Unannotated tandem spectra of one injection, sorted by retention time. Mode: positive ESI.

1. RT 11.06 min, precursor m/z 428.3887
{"mzs": [428.389,373.232,357.693,333.945,271.103,255.057,247.954,246.183,194.011,189.007,158.963,158.025,137.020,90.975],
 "intensities": [100,5,5,5,6,5,5,5,7,5,12,7,5,5]}

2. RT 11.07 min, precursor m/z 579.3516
{"mzs": [579.352,577.389,474.217,444.163,374.258,372.238,343.216,327.222,325.150,315.138,229.076,184.889,183.066,148.984],
 "intensities": [100,12,10,10,10,10,20,33,10,10,10,10,10,13]}

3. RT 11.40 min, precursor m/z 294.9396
{"mzs": [293.198,278.140,249.962,229.953,184.025,178.092,158.964,135.977,133.975,127.962,119.954,117.959,115.963,84.945],
 "intensities": [11,11,11,17,12,10,29,11,35,11,20,58,100,11]}

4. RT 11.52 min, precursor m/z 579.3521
{"mzs": [579.351,374.240,373.232,349.024,343.206,330.177,327.231,277.031,263.130,255.057,242.114,221.004,199.128,177.009],
 "intensities": [100,14,26,12,12,12,32,14,14,23,12,15,12,12]}

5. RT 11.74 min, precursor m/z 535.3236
{"mzs": [535.325,533.331,433.055,399.248,331.063,239.128,233.073,231.003,230.052,183.062,162.998,135.001,132.987,90.977],
 "intensities": [100,17,12,12,12,11,27,12,11,12,28,11,17,15]}

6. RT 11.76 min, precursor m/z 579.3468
{"mzs": [579.352,576.929,466.135,445.333,445.060,389.204,359.207,343.223,327.225,300.115,255.059,245.095,230.080,176.980],
 "intensities": [100,12,14,12,12,11,11,19,28,11,17,11,10,11]}

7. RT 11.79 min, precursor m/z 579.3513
{"mzs": [579.350,577.382,373.234,359.165,343.228,328.227,327.227,303.160,279.003,275.082,255.064,249.252,222.022,155.028],
 "intensities": [100,11,16,13,17,24,44,13,12,12,19,12,12,12]}

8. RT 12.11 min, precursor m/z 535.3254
{"mzs": [535.323,533.416,533.256,459.791,355.251,343.212,328.204,316.986,315.190,301.212,275.055,210.075,171.022,163.002],
 "intensities": [100,13,10,12,10,11,9,10,10,14,9,9,10,11]}

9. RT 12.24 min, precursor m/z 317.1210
{"mzs": [317.120,315.168,276.227,271.159,249.092,233.849,213.117,192.828,179.973,161.091,151.945,135.949,135.924,133.929],
 "intensities": [100,21,12,12,12,12,13,12,13,13,13,12,26,16]}

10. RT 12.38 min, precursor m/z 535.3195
{"mzs": [535.324,491.227,419.009,359.202,305.118,301.215,263.126,209.024,199.057,198.021,162.999,158.964,152.975,111.041],
 "intensities": [100,15,14,14,15,15,14,13,25,14,21,21,15,15]}

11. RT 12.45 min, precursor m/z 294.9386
{"mzs": [246.835,231.955,211.947,197.139,184.984,181.103,158.967,119.957,117.959,116.970,115.964,108.045,90.978,69.024],
 "intensities": [11,14,10,11,10,11,18,11,100,24,90,12,11,12]}

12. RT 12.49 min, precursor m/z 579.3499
{"mzs": [579.348,531.386,433.065,409.185,374.244,373.224,327.225,317.018,316.117,230.092,218.985,213.013,177.017,90.975],
 "intensities": [100,9,8,8,14,12,16,8,8,9,9,15,8,8]}

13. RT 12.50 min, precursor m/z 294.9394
{"mzs": [254.246,249.981,215.127,202.011,158.964,147.088,137.965,133.973,132.948,119.955,118.966,118.096,117.960,115.964],
 "intensities": [11,12,12,12,18,11,11,29,11,15,19,15,79,100]}

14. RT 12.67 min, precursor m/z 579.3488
{"mzs": [579.349,535.227,493.239,453.222,373.232,373.162,327.229,319.219,287.139,184.891,166.089,165.168,162.135,158.967],
 "intensities": [100,12,12,14,18,12,23,12,12,13,12,17,12,11]}

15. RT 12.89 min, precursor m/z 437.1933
{"mzs": [437.190,270.325,256.061,233.050,223.099,203.021,199.959,184.898,167.065,136.079,134.998,133.028,132.987,115.083],
 "intensities": [100,15,14,20,15,13,16,14,15,16,22,19,14,16]}

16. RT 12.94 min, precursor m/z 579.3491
{"mzs": [579.348,493.235,441.197,373.231,348.849,343.232,328.228,327.226,243.085,227.122,209.105,209.085,166.108,90.980],
 "intensities": [100,23,14,17,13,13,13,25,17,14,14,13,13,14]}

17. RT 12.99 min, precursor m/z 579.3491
{"mzs": [579.355,456.520,374.236,352.159,347.177,339.131,328.230,327.231,275.079,273.108,203.038,175.047,146.912,106.947],
 "intensities": [100,11,9,9,10,10,10,24,9,9,9,9,9,10]}

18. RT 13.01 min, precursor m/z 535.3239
{"mzs": [535.323,488.234,457.821,402.187,359.151,355.251,312.164,301.210,231.098,214.007,197.125,178.964,163.000,158.966],
 "intensities": [100,10,10,11,10,11,10,13,13,10,11,16,35,10]}

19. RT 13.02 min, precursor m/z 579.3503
{"mzs": [579.350,376.331,373.199,343.224,327.228,310.112,309.084,305.901,295.047,273.059,220.999,191.902,191.000,184.892],
 "intensities": [100,12,11,18,17,13,13,14,12,11,11,12,12,11]}

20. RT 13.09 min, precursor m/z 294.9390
{"mzs": [255.126,254.140,231.962,229.952,213.943,211.942,158.963,134.979,130.953,129.946,119.954,117.959,116.968,115.963],
 "intensities": [10,16,18,12,17,15,17,13,15,11,23,75,20,100]}

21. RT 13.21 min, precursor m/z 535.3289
{"mzs": [535.325,533.369,488.357,469.348,425.163,358.120,351.298,325.786,313.947,303.130,250.170,235.016,233.081,113.129],
 "intensities": [100,9,10,9,10,10,10,10,9,10,11,9,14,9]}

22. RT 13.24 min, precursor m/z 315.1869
{"mzs": [315.186,313.217,313.174,271.104,270.165,245.077,235.849,233.069,226.216,222.094,169.958,157.115,148.985,129.114],
 "intensities": [100,31,38,29,32,27,32,30,32,29,35,44,28,28]}

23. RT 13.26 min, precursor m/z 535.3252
{"mzs": [535.326,487.373,471.136,397.230,379.206,351.223,337.139,329.153,284.137,261.119,253.071,213.013,167.971,163.002],
 "intensities": [100,10,9,11,10,9,10,10,10,9,9,9,10,10]}

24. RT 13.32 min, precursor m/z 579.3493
{"mzs": [579.351,561.223,373.237,343.217,327.224,323.207,271.146,250.085,247.095,203.067,195.921,189.048,184.892,170.057],
 "intensities": [100,10,11,11,21,9,10,9,10,9,10,9,13,10]}

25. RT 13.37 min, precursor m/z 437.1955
{"mzs": [437.195,345.271,327.219,325.213,303.118,299.051,274.103,239.047,177.170,164.003,162.997,158.966,143.018,115.839],
 "intensities": [100,10,13,17,19,9,9,9,12,12,22,11,10,9]}

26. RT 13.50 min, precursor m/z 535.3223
{"mzs": [535.325,433.083,373.231,368.183,315.196,301.212,295.889,233.001,213.015,194.072,193.010,171.058,170.053,155.035],
 "intensities": [100,10,10,11,10,29,10,11,10,11,12,11,12,10]}

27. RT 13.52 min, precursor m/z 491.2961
{"mzs": [491.295,489.297,489.248,420.216,356.994,326.119,321.155,313.207,255.067,210.104,195.976,178.095,158.965,149.094],
 "intensities": [100,19,14,14,12,14,13,12,23,12,12,14,21,12]}

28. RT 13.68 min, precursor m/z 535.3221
{"mzs": [535.326,533.345,488.368,440.103,431.802,414.084,399.252,397.249,355.261,307.181,158.966,151.010,116.993,90.978],
 "intensities": [100,21,16,13,14,13,15,14,14,13,15,15,13,16]}

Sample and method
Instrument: maXis
Study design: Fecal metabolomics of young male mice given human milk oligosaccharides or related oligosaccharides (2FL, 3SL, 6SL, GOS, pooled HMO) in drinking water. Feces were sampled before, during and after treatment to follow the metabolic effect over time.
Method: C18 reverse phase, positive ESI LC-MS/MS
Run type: blank
